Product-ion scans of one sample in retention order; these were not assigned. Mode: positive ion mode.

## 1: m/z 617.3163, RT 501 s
179.0721 (int. 12);
259.0384 (int. 10);
269.1399 (int. 22);
275.0344 (int. 6);
315.1026 (int. 25);
331.0945 (int. 6);
331.9594 (int. 7);
351.9604 (int. 5);
389.1745 (int. 10);
393.9794 (int. 17);
413.9855 (int. 10);
415.9817 (int. 9);
455.9996 (int. 10);
457.9944 (int. 5);
476.0024 (int. 17);
477.9987 (int. 30);
540.0166 (int. 79);
558.0235 (int. 26);
561.2568 (int. 11);
613.9311 (int. 14);
614.4315 (int. 7);
617.3173 (int. 100)

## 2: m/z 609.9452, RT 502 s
175.1348 (int. 100);
180.9939 (int. 78);
199.0039 (int. 57);
209.0618 (int. 46);
253.0513 (int. 44);
283.2650 (int. 51);
337.1197 (int. 77);
389.2590 (int. 54);
447.2927 (int. 69);
505.3430 (int. 60);
607.4151 (int. 90);
608.4052 (int. 64)

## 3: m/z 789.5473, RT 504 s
309.2849 (int. 2);
310.2859 (int. 2);
337.1067 (int. 1);
365.1449 (int. 2);
445.2435 (int. 1);
475.3256 (int. 1);
551.3315 (int. 3);
552.3303 (int. 2);
786.4980 (int. 1);
787.4443 (int. 1);
787.4915 (int. 1);
787.5511 (int. 2);
787.9485 (int. 1);
789.5471 (int. 100)

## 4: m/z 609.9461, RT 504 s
117.0941 (int. 100);
233.1806 (int. 44);
447.3067 (int. 64);
606.3981 (int. 70);
606.9039 (int. 52);
607.3977 (int. 37)

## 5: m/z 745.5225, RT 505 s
309.2870 (int. 1);
310.2870 (int. 1);
337.1081 (int. 1);
742.4910 (int. 1);
743.4249 (int. 1);
743.9225 (int. 1);
745.5200 (int. 100)

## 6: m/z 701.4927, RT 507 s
115.0766 (int. 1);
117.0934 (int. 1);
309.2822 (int. 1);
310.2887 (int. 1);
311.2906 (int. 1);
365.1428 (int. 1);
698.4477 (int. 1);
698.5359 (int. 1);
699.3743 (int. 1);
699.4810 (int. 1);
701.4927 (int. 100)

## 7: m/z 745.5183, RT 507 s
337.1141 (int. 2);
743.4120 (int. 3);
743.5325 (int. 3);
745.5203 (int. 100)

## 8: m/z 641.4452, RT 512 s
117.0928 (int. 2);
175.1363 (int. 1);
325.2032 (int. 9);
326.2099 (int. 2);
337.1103 (int. 10);
338.1107 (int. 2);
389.2625 (int. 1);
638.4371 (int. 2);
638.9337 (int. 1);
639.3976 (int. 2);
639.8874 (int. 1);
641.4446 (int. 100)

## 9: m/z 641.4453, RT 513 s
117.0905 (int. 2);
175.1337 (int. 1);
305.1571 (int. 1);
325.2048 (int. 9);
326.2064 (int. 2);
337.1073 (int. 6);
338.1136 (int. 2);
371.2420 (int. 1);
389.2603 (int. 1);
447.3008 (int. 1);
505.3452 (int. 1);
563.3846 (int. 1);
621.4294 (int. 1);
638.4194 (int. 1);
639.3991 (int. 2);
639.8834 (int. 1);
641.4452 (int. 100)

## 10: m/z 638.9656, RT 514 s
99.0815 (int. 9);
117.0928 (int. 28);
175.1316 (int. 15);
186.1287 (int. 12);
255.1613 (int. 11);
273.1651 (int. 8);
305.1408 (int. 7);
309.2855 (int. 24);
310.2866 (int. 14);
313.2047 (int. 16);
325.2016 (int. 100);
326.2061 (int. 9);
331.2129 (int. 10);
337.1104 (int. 66);
338.1170 (int. 12);
389.2624 (int. 19);
447.2989 (int. 18);
505.3419 (int. 15);
563.3876 (int. 12);
637.3680 (int. 8)

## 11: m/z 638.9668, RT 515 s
117.0943 (int. 35);
157.1064 (int. 17);
175.1349 (int. 34);
186.1266 (int. 14);
233.1799 (int. 10);
309.2848 (int. 23);
313.2061 (int. 19);
325.2041 (int. 100);
326.2058 (int. 17);
337.1089 (int. 51);
338.1172 (int. 15);
389.2587 (int. 17);
447.2951 (int. 14);
505.3495 (int. 21);
506.3553 (int. 9);
563.3878 (int. 11);
635.4523 (int. 15);
637.3769 (int. 13);
637.4329 (int. 15)

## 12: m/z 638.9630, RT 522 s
115.0776 (int. 10);
269.1396 (int. 7);
325.2036 (int. 100);
326.2056 (int. 11);
337.1100 (int. 43);
338.1107 (int. 12);
389.2550 (int. 6);
563.3907 (int. 8);
621.4312 (int. 9);
637.3654 (int. 7)

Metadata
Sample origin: Homo sapiens
Acquired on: maXis
Preparation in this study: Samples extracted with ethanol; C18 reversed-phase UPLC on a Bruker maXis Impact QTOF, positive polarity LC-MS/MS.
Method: C18 RP-UPLC maXis Impact positive mode
Clinical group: healthy late preterm infant
Material: skin swab
